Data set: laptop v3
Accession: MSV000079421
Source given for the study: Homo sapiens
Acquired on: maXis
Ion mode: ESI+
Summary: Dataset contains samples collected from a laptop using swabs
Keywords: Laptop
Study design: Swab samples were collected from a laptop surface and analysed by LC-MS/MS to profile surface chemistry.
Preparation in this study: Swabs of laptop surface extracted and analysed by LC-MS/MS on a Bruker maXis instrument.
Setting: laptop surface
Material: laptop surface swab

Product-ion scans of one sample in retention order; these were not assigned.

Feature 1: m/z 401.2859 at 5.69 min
msms = [(401.2860,100),(390.3408,9),(348.1968,9),(335.2134,10),(307.1095,10),(303.1133,13),(297.3263,10),(296.2919,17),(284.2632,20),(283.2626,45),(280.0757,13),(255.3125,11),(245.1400,13),(241.0813,10),(238.0894,10),(235.1650,9),(224.9288,9),(185.0015,9),(177.1228,11),(147.1094,11),(146.1101,10),(131.0559,10)]

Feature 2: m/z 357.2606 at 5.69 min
msms = [(357.2614,100),(355.2042,10),(341.1527,9),(327.1941,9),(310.9023,9),(307.1234,10),(296.1137,9),(252.1197,9),(235.9708,10),(201.1207,9),(201.0852,11),(188.1033,11),(187.1608,9),(183.0699,9),(166.0702,9),(133.1013,10),(126.0529,9),(125.0435,10),(119.0877,12),(105.0752,11),(101.0578,10),(86.8855,12)]

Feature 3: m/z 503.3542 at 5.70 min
msms = [(503.3563,100),(501.3178,34),(501.2792,22),(445.3134,14),(423.2797,14),(368.9507,16),(363.2042,14),(293.1407,15),(261.1457,14),(238.1324,14),(227.1270,14),(223.0989,13),(217.1914,14),(209.1239,13),(205.1282,26),(203.1932,14),(183.1184,15),(173.1583,14),(163.1489,14),(123.0833,14),(107.0886,19),(91.0778,14)]

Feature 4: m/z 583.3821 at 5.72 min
msms = [(583.3780,100),(581.4347,18),(581.3550,61),(580.3467,31),(485.2742,18),(471.1838,26),(396.2781,18),(339.6851,17),(339.2533,33),(274.1173,18),(267.1177,17),(227.1242,29),(221.1245,19),(213.9503,19),(211.0994,18),(211.0919,20),(189.1384,17),(185.0935,23),(151.0842,16),(113.0592,18),(109.1014,26),(105.0732,16)]

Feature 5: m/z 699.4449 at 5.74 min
msms = [(699.4448,100),(697.4304,9),(696.4310,5),(512.3380,5),(511.3400,9),(435.3232,6),(366.1402,5),(365.1325,9),(362.2081,6),(361.2390,5),(361.1982,10),(359.2059,5),(357.2073,7),(355.1549,8),(279.1780,5),(249.1531,5),(231.0977,6),(227.1278,11),(213.1079,5),(181.0931,7),(171.0983,6),(105.0320,8)]

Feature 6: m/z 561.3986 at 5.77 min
msms = [(559.3665,69),(559.3539,48),(559.3268,61),(529.3515,41),(507.3726,37),(463.2689,37),(377.1956,43),(365.1345,47),(345.1999,57),(332.1988,50),(307.1445,35),(293.2089,53),(291.1895,37),(245.1363,76),(245.0747,39),(227.1296,100),(209.1235,42),(197.1556,52),(191.1033,41),(188.1470,39),(125.0986,86),(93.0699,37)]

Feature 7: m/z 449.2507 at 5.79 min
msms = [(447.2686,100),(407.2853,54),(397.2505,52),(341.9502,52),(301.1815,57),(253.1374,60),(250.1784,51),(249.1101,52),(237.1116,52),(233.1839,51),(215.1769,53),(203.1506,54),(193.1192,52),(182.0409,59),(154.0687,62),(149.0258,58),(143.0852,56),(115.9061,59),(115.0087,60),(111.0531,53),(101.0618,52),(82.9603,63)]

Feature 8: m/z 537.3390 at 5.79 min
msms = [(537.3366,100),(535.3251,36),(519.3289,28),(350.2704,21),(347.2175,19),(291.1898,35),(277.2110,23),(275.1952,23),(267.1485,22),(265.1379,26),(213.1108,23),(192.1387,24),(191.1055,17),(175.0765,19),(171.1009,24),(161.0968,36),(151.0696,23),(131.0855,16),(125.0956,25),(107.0824,25),(97.0673,20),(95.0517,28)]

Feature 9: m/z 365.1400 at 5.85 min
msms = [(365.1353,100),(322.1953,2),(288.7480,2),(284.7609,2),(263.1276,2),(244.1056,3),(243.0981,7),(241.1954,2),(234.8936,2),(195.0587,2),(185.0164,2),(179.0014,2),(165.0083,2),(163.1056,2),(163.0737,2),(161.0272,2),(160.9898,2),(159.1151,2),(157.0299,2),(133.1013,2),(123.0435,2),(105.0331,15)]

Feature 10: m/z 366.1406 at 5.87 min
msms = [(366.1370,100),(363.3151,7),(331.3581,6),(312.1902,6),(274.2192,6),(260.1490,6),(244.1039,18),(243.1009,29),(204.0954,7),(203.0680,6),(163.0750,17),(149.0937,6),(139.0792,7),(132.9292,6),(131.0877,8),(119.0833,6),(108.0600,7),(106.0392,13),(105.0938,7),(105.0334,40),(102.0819,6),(81.9617,8)]

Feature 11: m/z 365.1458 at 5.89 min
msms = [(304.3625,11),(270.8380,10),(265.2026,11),(246.8272,11),(244.1445,11),(243.1403,11),(243.1002,91),(243.0272,10),(221.7636,10),(200.0939,13),(191.1098,10),(179.0050,17),(165.0773,10),(163.0748,36),(133.8917,10),(121.1275,11),(115.0875,12),(105.0711,11),(105.0331,100),(85.0252,12),(59.0285,10),(54.0459,10)]

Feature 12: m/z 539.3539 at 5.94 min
msms = [(539.3546,100),(537.3322,30),(536.4062,10),(356.1533,12),(294.1496,19),(284.2095,10),(274.1472,11),(273.1537,11),(267.7805,10),(257.1988,10),(239.0879,10),(225.1497,11),(211.1026,20),(165.1321,9),(159.1328,11),(154.1231,10),(147.1143,9),(123.0437,17),(109.0650,10),(107.0854,17),(105.0366,11),(95.0507,12)]

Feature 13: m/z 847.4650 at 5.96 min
msms = [(847.4647,100),(845.5160,4),(807.9850,7),(686.4200,4),(685.4179,10),(675.9921,4),(659.3599,12),(593.2203,4),(592.2260,8),(591.2260,31),(507.3130,3),(504.2935,3),(503.3026,6),(501.2845,5),(497.3074,10),(433.2512,4),(429.1725,8),(405.1343,4),(347.0970,8),(267.1245,3),(249.1396,3),(184.0654,4)]

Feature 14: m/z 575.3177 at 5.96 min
msms = [(575.3165,100),(573.3991,8),(573.3083,11),(541.8686,6),(539.3508,8),(393.2252,8),(391.2088,9),(387.2157,7),(369.2210,9),(365.1322,8),(331.1807,12),(311.2554,7),(291.1612,7),(264.1331,7),(249.1337,7),(235.1042,6),(221.1343,6),(204.1383,6),(199.1094,6),(177.1281,7),(171.0962,6),(109.1190,7)]

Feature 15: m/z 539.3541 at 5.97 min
msms = [(539.3497,100),(537.3430,27),(536.3392,28),(536.2804,17),(519.3306,20),(432.3411,17),(401.2003,16),(311.2708,19),(261.1574,17),(258.1133,17),(249.2201,18),(245.1370,19),(239.1293,16),(237.1331,17),(233.0566,18),(211.0948,31),(209.0755,24),(195.1212,17),(187.1473,18),(163.1160,17),(149.1328,16),(146.0886,17)]

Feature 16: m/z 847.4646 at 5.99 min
msms = [(847.4652,100),(845.4964,14),(844.5180,8),(807.9955,11),(686.4035,9),(660.3552,11),(659.3660,8),(591.2309,18),(552.3430,8),(519.3169,8),(511.3414,8),(506.3225,7),(449.2054,11),(430.1685,8),(429.1752,15),(405.1297,19),(365.1364,9),(347.0952,9),(293.2196,10),(289.1774,8),(227.1315,15),(105.0754,11)]

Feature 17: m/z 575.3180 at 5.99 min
msms = [(575.3176,100),(573.3987,16),(573.3378,10),(561.3292,6),(542.3451,5),(391.1986,6),(385.2733,5),(375.2416,6),(365.1394,5),(335.9897,5),(333.2014,6),(331.1897,8),(313.0941,5),(261.1078,11),(241.1522,5),(227.1237,15),(184.1154,6),(179.0801,6),(160.8582,6),(127.1067,5),(125.0967,7),(97.1060,5)]

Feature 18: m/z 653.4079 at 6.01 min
msms = [(653.4008,100),(651.4104,15),(494.3130,5),(466.2957,5),(465.2948,11),(369.2334,5),(365.1325,5),(339.1758,4),(187.1102,5),(185.0772,16),(184.0733,100),(145.1020,5),(125.0004,13),(119.0830,5)]

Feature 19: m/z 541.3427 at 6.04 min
msms = [(541.3462,100),(539.3515,49),(538.3477,7),(509.3654,4),(507.3772,5),(445.3057,3),(359.2596,4),(353.2578,4),(335.2153,4),(305.2201,4),(301.1380,8),(283.2596,4),(277.1898,4),(267.1568,5),(267.1241,5),(265.1417,5),(263.1129,4),(262.1148,4),(261.1104,30),(227.1290,4),(211.0967,3),(125.1191,4)]

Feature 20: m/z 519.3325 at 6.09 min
msms = [(519.3311,100),(517.3865,11),(517.3094,9),(516.3575,4),(483.3467,4),(482.3577,4),(481.3521,14),(419.2361,3),(312.2579,3),(311.2552,8),(307.2244,3),(247.1401,5),(246.1463,4),(245.1423,11),(228.1313,3),(227.1301,16),(172.1051,4),(171.0993,6),(125.0951,4),(97.1039,4),(95.0865,4),(62.9573,3)]

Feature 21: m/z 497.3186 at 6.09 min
msms = [(497.3184,100),(495.3250,8),(486.8383,3),(443.1120,3),(388.7274,3),(381.1933,3),(353.2054,3),(281.2383,3),(246.2339,3),(245.0713,3),(231.1212,3),(227.0481,3),(217.9452,3),(207.1008,3),(171.1015,5),(168.0984,3),(165.0941,3),(163.1126,3),(155.1037,4),(133.1070,3),(133.0883,4),(111.0468,4)]

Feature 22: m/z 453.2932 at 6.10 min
msms = [(453.2927,100),(451.2949,8),(450.3136,3),(422.1839,3),(387.3033,3),(347.2697,3),(326.3054,3),(283.2764,3),(270.2264,3),(235.1254,3),(233.1293,3),(219.2095,3),(219.1153,3),(185.1341,3),(172.1079,3),(156.1018,3),(144.1863,3),(135.0806,5),(131.0865,4),(121.0991,3),(117.0694,3),(96.0868,3)]

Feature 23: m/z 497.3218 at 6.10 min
msms = [(497.3188,100),(495.3317,14),(494.8703,3),(494.3610,3),(447.2829,3),(396.2959,3),(337.2740,3),(337.2119,4),(254.1382,3),(237.2188,4),(227.1292,5),(217.1445,7),(201.1184,3),(199.1486,3),(194.0904,3),(184.0668,4),(183.1345,3),(176.1490,3),(175.1159,4),(143.1066,3),(107.0886,3),(107.0515,3)]

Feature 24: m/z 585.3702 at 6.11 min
msms = [(585.3707,100),(583.3727,4),(582.3220,5),(574.3749,2),(569.2938,2),(568.8171,2),(521.3102,2),(457.3443,2),(430.7710,2),(399.2439,2),(319.2278,3),(307.2237,3),(305.2159,6),(273.1436,2),(268.1090,2),(267.1644,4),(266.2270,2),(227.1275,3),(219.1712,2),(169.1260,2),(125.0934,3),(95.0835,4)]

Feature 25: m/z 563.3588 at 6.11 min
msms = [(563.3574,100),(561.3821,6),(561.3369,6),(560.3767,2),(560.3190,2),(549.3336,1),(547.3478,3),(545.3456,2),(447.2650,2),(434.3734,1),(419.7562,1),(377.2560,2),(321.2378,2),(319.2251,2),(297.2578,2),(267.1586,2),(267.1134,2),(265.1368,2),(207.1295,2),(193.1194,3),(179.1107,1),(166.0881,3)]

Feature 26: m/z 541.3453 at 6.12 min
msms = [(541.3448,100),(539.3586,8),(538.3423,5),(507.3596,2),(495.3129,1),(455.3096,1),(419.2879,2),(403.2365,2),(309.1983,1),(308.8475,1),(283.2631,2),(261.1050,2),(227.1259,2),(215.1225,2),(211.1413,1),(203.1478,2),(189.1658,1),(153.0913,2),(151.1160,2),(139.1075,1),(122.0376,1),(121.0685,1)]

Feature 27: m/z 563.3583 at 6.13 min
msms = [(563.3578,100),(561.3929,8),(561.3422,9),(560.3770,2),(547.4121,2),(539.5748,2),(525.3212,2),(494.1098,2),(451.2648,2),(449.0343,2),(447.2718,3),(419.2323,3),(321.2418,3),(319.2248,6),(277.1316,2),(267.1577,7),(265.1343,3),(261.2216,2),(221.1157,2),(209.0742,2),(207.1058,2),(179.7891,2)]

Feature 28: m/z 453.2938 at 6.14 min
msms = [(453.2920,100),(451.3055,6),(451.2557,3),(394.7062,3),(356.8514,2),(321.2039,3),(309.3055,3),(296.2438,3),(289.1606,3),(281.1785,3),(257.2227,3),(243.1700,3),(203.1422,4),(185.0070,2),(180.1196,3),(167.0969,3),(143.1019,3),(135.0609,3),(133.0325,2),(111.1014,3),(107.0474,3),(95.0855,5)]

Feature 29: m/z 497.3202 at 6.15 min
msms = [(497.3200,100),(495.7907,1),(495.3202,2),(495.2720,1),(494.3650,2),(494.3099,2),(483.6975,1),(435.2787,1),(392.6503,1),(385.3162,1),(349.4149,1),(313.2383,1),(299.2057,1),(245.1402,2),(241.1090,1),(221.1422,1),(217.1447,2),(177.1107,1),(137.0976,1),(125.0924,2),(119.0855,2)]

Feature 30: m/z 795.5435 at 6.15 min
msms = [(795.5434,100),(793.5373,2),(793.4767,2),(792.4421,1),(791.4868,1),(791.4328,1),(501.3233,1),(498.2627,1),(447.2905,1),(410.1880,1),(361.2136,1),(319.2252,2),(280.1689,1),(257.1599,2),(249.1006,2),(241.0627,1),(227.1217,2),(211.1528,2),(197.1089,1),(183.0909,1),(161.0991,2),(69.0597,1)]
